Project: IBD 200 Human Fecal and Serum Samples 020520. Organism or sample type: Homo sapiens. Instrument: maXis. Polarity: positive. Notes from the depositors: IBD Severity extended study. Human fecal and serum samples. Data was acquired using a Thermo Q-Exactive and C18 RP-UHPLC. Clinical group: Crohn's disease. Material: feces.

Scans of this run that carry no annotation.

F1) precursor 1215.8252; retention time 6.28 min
vs (above 60% of base peak):
823.5400
s (25-60%):
824.5431
m (5-25%):
825.5466; 829.5611
w (below 5%):
824.0425; 826.5455

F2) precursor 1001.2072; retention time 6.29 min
vs (above 60% of base peak):
608.4201; 608.9215
s (25-60%):
609.4243
m (5-25%):
609.9244; 610.4225; 804.5660; 805.0668; 805.5717
w (below 5%):
357.2777; 785.5975; 806.0721; 823.5423

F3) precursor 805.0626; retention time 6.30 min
vs (above 60% of base peak):
415.2818
m (5-25%):
416.2856; 433.2933; 608.4189; 608.9211; 609.4255
w (below 5%):
357.2797; 413.2681; 417.2872; 434.2928

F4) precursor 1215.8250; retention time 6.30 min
vs (above 60% of base peak):
823.5399
s (25-60%):
824.5423
m (5-25%):
825.5397; 829.5544
w (below 5%):
821.5112; 822.5348; 824.0420; 826.5406

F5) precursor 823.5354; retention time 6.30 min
vs (above 60% of base peak):
823.5394
m (5-25%):
357.2763; 431.2501; 449.2591; 467.2751; 627.3945; 627.8879; 821.5186
w (below 5%):
415.2785; 427.1217; 432.2445; 437.2632; 450.2601; 609.8721; 618.3997; 618.8914; 619.9042; 628.3939

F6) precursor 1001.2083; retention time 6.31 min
vs (above 60% of base peak):
608.4168
s (25-60%):
608.9225; 609.4249
m (5-25%):
357.2779; 607.4161; 607.9061; 609.9150; 804.5634; 805.0758; 805.5698
w (below 5%):
415.2759; 821.5287; 959.4324

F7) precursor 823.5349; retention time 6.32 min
vs (above 60% of base peak):
823.5384
s (25-60%):
821.5266
m (5-25%):
357.2871; 415.2787; 429.2293; 431.2432; 432.2617; 435.2531; 437.2596; 447.2409; 448.2558; 449.2635; 465.2587; 467.2747; 468.2750; 626.3726; 627.3937; 627.8976

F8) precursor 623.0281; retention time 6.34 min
vs (above 60% of base peak):
540.0063; 623.0328
s (25-60%):
477.9890; 558.0176
m (5-25%):
331.9532; 351.9601; 393.9705; 413.9774; 415.9749; 455.9873; 475.9937; 541.0084
w (below 5%):
559.0226

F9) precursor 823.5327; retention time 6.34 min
vs (above 60% of base peak):
823.5385
s (25-60%):
821.5323
m (5-25%):
429.2235; 430.2393; 431.2429; 435.2473; 437.2612; 447.2400; 448.2454; 449.2586; 450.2580; 467.2656; 626.9030; 627.3961; 627.8960; 755.5213

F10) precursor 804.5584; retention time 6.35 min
vs (above 60% of base peak):
415.2816
s (25-60%):
413.2664
m (5-25%):
414.2669; 416.2860; 433.2916; 608.4237; 608.9289
w (below 5%):
357.2838; 434.2948; 609.4237

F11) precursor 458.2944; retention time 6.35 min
vs (above 60% of base peak):
415.2827
s (25-60%):
416.2861; 433.2930
m (5-25%):
357.2782; 358.2830; 431.2494; 449.2544
w (below 5%):
109.1018; 201.1649; 261.1799; 264.2508; 394.7654; 417.2863; 419.2503; 437.2569

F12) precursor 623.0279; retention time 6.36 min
vs (above 60% of base peak):
540.0054; 623.0315
s (25-60%):
477.9896
m (5-25%):
331.9555; 393.9716; 413.9761; 415.9710; 455.9874; 457.9818; 475.9930; 541.0099; 558.0149
w (below 5%):
289.9422; 333.9512; 353.9557; 478.9848

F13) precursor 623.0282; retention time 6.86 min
vs (above 60% of base peak):
540.0051; 623.0317
s (25-60%):
477.9890; 558.0168
m (5-25%):
289.9484; 331.9552; 351.9579; 393.9701; 413.9787; 415.9728; 455.9887; 475.9937; 541.0086
w (below 5%):
291.9368; 457.9828; 559.0197

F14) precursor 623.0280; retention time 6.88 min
vs (above 60% of base peak):
540.0060; 623.0322
s (25-60%):
477.9896
m (5-25%):
331.9550; 351.9610; 393.9704; 413.9773; 415.9749; 455.9887; 475.9939; 541.0076; 558.0173
w (below 5%):
290.9261; 457.9840; 478.9915; 559.0199

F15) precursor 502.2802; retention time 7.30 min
vs (above 60% of base peak):
433.2629; 451.2738
s (25-60%):
415.2532; 434.2679; 452.2786
m (5-25%):
397.2423; 398.2411; 416.2520
w (below 5%):
417.2571; 435.2643; 453.2797; 469.2830

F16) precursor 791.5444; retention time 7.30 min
vs (above 60% of base peak):
451.2712; 791.5499
s (25-60%):
415.2521; 433.2624; 434.2685; 452.2769
m (5-25%):
416.2567
w (below 5%):
292.7207; 421.2728; 435.2774; 453.2718

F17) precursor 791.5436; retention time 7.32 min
vs (above 60% of base peak):
451.2759; 791.5541
s (25-60%):
415.2505; 433.2654; 452.2732
m (5-25%):
416.2568; 434.2662; 453.2813
w (below 5%):
411.2114; 479.3055

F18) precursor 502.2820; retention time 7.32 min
vs (above 60% of base peak):
415.2529; 433.2625; 451.2741
s (25-60%):
397.2395; 434.2654; 452.2782
m (5-25%):
398.2438; 416.2570; 417.2542; 453.2782; 469.2832
w (below 5%):
399.2521; 455.2696; 457.2732

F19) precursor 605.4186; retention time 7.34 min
vs (above 60% of base peak):
605.4261
w (below 5%):
262.9241

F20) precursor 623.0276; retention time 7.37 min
vs (above 60% of base peak):
540.0063; 623.0308
s (25-60%):
477.9894
m (5-25%):
331.9529; 351.9597; 393.9693; 413.9760; 415.9739; 455.9903; 457.9850; 475.9929; 541.0085; 558.0165
w (below 5%):
289.9401; 353.9590; 478.9869

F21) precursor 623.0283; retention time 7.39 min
vs (above 60% of base peak):
540.0060; 623.0327
s (25-60%):
477.9883; 558.0147
m (5-25%):
331.9559; 393.9731; 413.9783; 415.9712; 455.9883; 457.9819; 475.9953; 478.9843; 541.0048
w (below 5%):
125.9919; 351.9598

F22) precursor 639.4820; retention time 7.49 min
vs (above 60% of base peak):
339.2216; 357.2321
s (25-60%):
375.2422
m (5-25%):
321.2123; 340.2239; 358.2343; 376.2461; 639.4869
w (below 5%):
322.2121; 341.2234; 359.2344; 361.2192

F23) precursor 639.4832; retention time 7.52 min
vs (above 60% of base peak):
339.2204; 357.2316
s (25-60%):
375.2424; 639.4860
m (5-25%):
321.2106; 340.2246; 358.2350; 376.2450
w (below 5%):
322.2147; 359.2353

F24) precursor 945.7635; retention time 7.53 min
vs (above 60% of base peak):
345.2382
m (5-25%):
346.2419; 640.4906; 641.4938; 642.4969; 643.4821
w (below 5%):
347.2430; 639.4860; 644.4803; 645.4985

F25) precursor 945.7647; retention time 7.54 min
vs (above 60% of base peak):
345.2379
m (5-25%):
323.2531; 346.2408; 639.4842; 640.4903; 641.4933; 642.4937; 643.4830; 644.4844
w (below 5%):
347.2424; 645.4977; 646.5026

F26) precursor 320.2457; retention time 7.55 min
vs (above 60% of base peak):
69.0700; 93.0704; 121.1005; 135.1153; 139.1131; 149.1328; 167.1734; 209.0783; 265.2501

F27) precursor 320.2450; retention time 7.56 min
vs (above 60% of base peak):
83.0849; 97.1017; 109.1019; 111.1176
s (25-60%):
255.1288

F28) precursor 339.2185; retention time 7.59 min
vs (above 60% of base peak):
339.2203
s (25-60%):
321.2096
m (5-25%):
323.2091
w (below 5%):
97.9690; 110.9784; 151.0437; 195.0674; 322.2162

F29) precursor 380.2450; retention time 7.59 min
vs (above 60% of base peak):
339.2223
s (25-60%):
321.2077
m (5-25%):
80.9514; 339.0090; 340.2235; 357.2282; 376.2342

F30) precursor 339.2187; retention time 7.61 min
vs (above 60% of base peak):
339.2198
s (25-60%):
321.2105
m (5-25%):
83.0866; 97.1001; 97.9671; 110.9772; 145.0380; 204.0695; 287.1427

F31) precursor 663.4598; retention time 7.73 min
vs (above 60% of base peak):
663.4623
m (5-25%):
343.2250
w (below 5%):
320.8832; 321.2480

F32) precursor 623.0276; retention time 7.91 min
vs (above 60% of base peak):
540.0071; 623.0311
s (25-60%):
477.9906; 558.0153
m (5-25%):
289.9431; 331.9537; 351.9607; 393.9694; 413.9767; 415.9701; 455.9890; 475.9954; 541.0058
w (below 5%):
457.9899; 478.9889; 559.0172

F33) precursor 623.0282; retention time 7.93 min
vs (above 60% of base peak):
540.0052; 623.0317
s (25-60%):
477.9888
m (5-25%):
331.9510; 393.9713; 395.9693; 413.9784; 415.9760; 455.9892; 457.9810; 475.9943; 541.0099; 558.0167
w (below 5%):
289.9439; 351.9605

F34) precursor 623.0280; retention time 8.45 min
vs (above 60% of base peak):
540.0067; 623.0312
s (25-60%):
477.9892; 558.0171
m (5-25%):
331.9553; 393.9687; 413.9769; 415.9724; 455.9888; 475.9937; 478.9916; 541.0065
w (below 5%):
289.9424; 351.9577; 457.9837

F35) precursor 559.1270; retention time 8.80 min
vs (above 60% of base peak):
559.1328
m (5-25%):
272.0900

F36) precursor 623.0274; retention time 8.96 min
vs (above 60% of base peak):
540.0060; 623.0320
s (25-60%):
477.9895; 558.0200
m (5-25%):
393.9721; 413.9743; 415.9739; 455.9862; 475.9935; 541.0129
w (below 5%):
331.9547; 351.9598; 457.9891

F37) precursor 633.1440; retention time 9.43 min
vs (above 60% of base peak):
633.1500
m (5-25%):
356.0755; 357.0699
w (below 5%):
181.0802; 223.0648; 227.0520; 242.8498; 275.1780; 355.0703; 546.5443

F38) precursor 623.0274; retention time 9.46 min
vs (above 60% of base peak):
540.0057; 623.0313
m (5-25%):
331.9550; 393.9713; 413.9797; 415.9770; 455.9867; 457.9840; 475.9930; 477.9890; 541.0090; 558.0165
w (below 5%):
351.9596; 559.0148

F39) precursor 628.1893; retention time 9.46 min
vs (above 60% of base peak):
223.0641; 355.0670; 356.0719
s (25-60%):
266.9981; 281.0507; 285.0113; 299.0660; 371.1036
m (5-25%):
73.0488; 225.0413; 282.0532; 286.0074; 341.0150; 357.0652; 358.0748; 359.0263; 431.0887; 625.0326

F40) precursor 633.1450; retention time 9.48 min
vs (above 60% of base peak):
633.1502
m (5-25%):
357.0672
w (below 5%):
80.9486; 223.0621; 224.0633; 225.0622; 297.0765; 299.0613; 354.1728; 355.0735

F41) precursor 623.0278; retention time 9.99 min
vs (above 60% of base peak):
540.0047; 623.0309
s (25-60%):
477.9894; 558.0181
m (5-25%):
331.9554; 393.9699; 413.9786; 415.9739; 455.9890; 475.9928; 541.0083
w (below 5%):
289.9459; 351.9626; 353.9505; 395.9656; 416.9676; 478.9838; 559.0115

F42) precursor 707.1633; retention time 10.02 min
vs (above 60% of base peak):
707.1699
w (below 5%):
80.9494; 123.0477; 183.0648; 190.8999; 225.0710; 285.0105; 299.0652; 317.0126; 329.1512; 355.0756; 357.0815; 358.0693; 359.0306; 373.1058; 414.2989; 551.3300; 653.6643

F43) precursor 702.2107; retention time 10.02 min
vs (above 60% of base peak):
355.0716
s (25-60%):
223.0638; 299.0582; 356.0704; 357.0730; 359.0275; 371.1010; 429.0896
m (5-25%):
284.8136; 285.0109; 293.1423; 300.0659; 301.0695; 341.0175; 360.0290; 369.1563; 372.0989; 373.0874

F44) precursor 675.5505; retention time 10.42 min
vs (above 60% of base peak):
357.2782
s (25-60%):
358.2840
m (5-25%):
217.2059; 283.2633; 339.2709
w (below 5%):
149.1298; 179.1017; 181.1193; 221.1545; 229.1587; 237.0089; 258.2305; 321.2640; 338.3434; 359.2791; 447.2755

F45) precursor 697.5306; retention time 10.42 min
vs (above 60% of base peak):
697.5377
s (25-60%):
397.2702
m (5-25%):
80.9485; 190.8989; 209.0753; 321.2359; 323.2559; 324.2645; 695.5216
w (below 5%):
284.8193; 319.1079; 399.2849

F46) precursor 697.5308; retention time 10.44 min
vs (above 60% of base peak):
697.5376
m (5-25%):
115.9633; 190.9058; 208.9099; 226.9548; 263.0881; 321.2427; 323.2558; 324.2592; 397.2744; 398.2756; 695.5223

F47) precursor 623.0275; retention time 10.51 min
vs (above 60% of base peak):
540.0071; 623.0319
s (25-60%):
477.9879
m (5-25%):
331.9544; 351.9597; 393.9695; 413.9764; 415.9723; 455.9870; 475.9946; 541.0098; 558.0157
w (below 5%):
289.9465; 353.9561; 373.9668; 416.9631; 478.9894; 559.0219

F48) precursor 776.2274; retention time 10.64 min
vs (above 60% of base peak):
355.0693
s (25-60%):
223.0650; 299.0636; 356.0696; 359.0299; 371.1016; 429.0882
m (5-25%):
225.0444; 281.0508; 285.0071; 298.0827; 357.0638; 372.1024; 373.1033; 374.0881; 415.0323; 430.0929; 445.1256

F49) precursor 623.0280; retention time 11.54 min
vs (above 60% of base peak):
540.0053; 623.0319
s (25-60%):
558.0211
m (5-25%):
226.9572; 248.9835; 331.9530; 393.9716; 413.9768; 415.9763; 455.9865; 475.9979; 477.9919; 541.0060
w (below 5%):
289.9426; 291.9341; 311.9417; 457.9993; 559.0201

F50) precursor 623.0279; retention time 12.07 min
vs (above 60% of base peak):
540.0042; 623.0312
s (25-60%):
477.9886; 558.0187
m (5-25%):
90.9770; 218.9189; 226.9530; 269.9373; 292.9232; 333.9514; 351.9583; 393.9737; 395.9644; 413.9760; 415.9734; 455.9868; 475.9940; 541.0123

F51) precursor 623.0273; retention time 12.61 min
vs (above 60% of base peak):
540.0057; 623.0299
s (25-60%):
455.9852; 477.9851; 558.0174
m (5-25%):
80.9493; 90.9767; 158.9645; 226.9499; 291.9398; 331.9522; 351.9600; 393.9734; 413.9735; 415.9613; 475.9926; 541.0182; 559.0142

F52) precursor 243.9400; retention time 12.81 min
vs (above 60% of base peak):
124.0869
m (5-25%):
83.0618; 107.0596; 133.9741; 148.0864
w (below 5%):
115.9623

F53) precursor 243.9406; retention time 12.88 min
vs (above 60% of base peak):
124.0871
m (5-25%):
83.0595; 107.0601; 133.9761; 148.0856; 165.1149
w (below 5%):
66.0355

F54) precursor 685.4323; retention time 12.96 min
vs (above 60% of base peak):
685.4366
m (5-25%):
158.9671; 226.9507
w (below 5%):
90.9749; 144.9897; 191.0320; 216.9233; 216.9700; 379.0813; 410.9795

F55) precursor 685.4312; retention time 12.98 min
vs (above 60% of base peak):
685.4338
m (5-25%):
90.9767; 216.9240; 226.9509
w (below 5%):
80.9475; 123.0436; 158.9659; 243.9365; 279.1545; 343.2251

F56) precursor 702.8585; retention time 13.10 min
vs (above 60% of base peak):
226.9507
m (5-25%):
90.9764; 158.9648; 200.9519; 216.9221; 227.9556; 294.9376; 362.9260; 430.9113
w (below 5%):
128.9552; 663.4564

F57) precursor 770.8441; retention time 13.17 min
vs (above 60% of base peak):
226.9526
s (25-60%):
362.9277
m (5-25%):
158.9653; 430.9132; 498.9020
w (below 5%):
227.9515; 294.9428; 336.9306; 363.9309; 431.9189; 566.8815

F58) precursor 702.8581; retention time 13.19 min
vs (above 60% of base peak):
226.9515
m (5-25%):
90.9761; 158.9630; 294.9397; 362.9261; 430.9123
w (below 5%):
227.9553; 363.9304; 498.9035

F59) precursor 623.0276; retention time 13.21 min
vs (above 60% of base peak):
540.0065; 623.0293
m (5-25%):
226.9530; 280.8947; 393.9713; 413.9787; 415.9714; 455.9914; 475.9916; 477.9897; 541.0092; 558.0198
w (below 5%):
90.9776; 216.9259; 351.9590; 373.9687

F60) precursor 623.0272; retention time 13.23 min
vs (above 60% of base peak):
540.0095; 623.0317
m (5-25%):
393.9713; 415.9727; 455.9936; 475.9957; 477.9876; 541.0109; 558.0166
w (below 5%):
280.8980; 289.9400; 331.9550; 351.9637; 413.9778
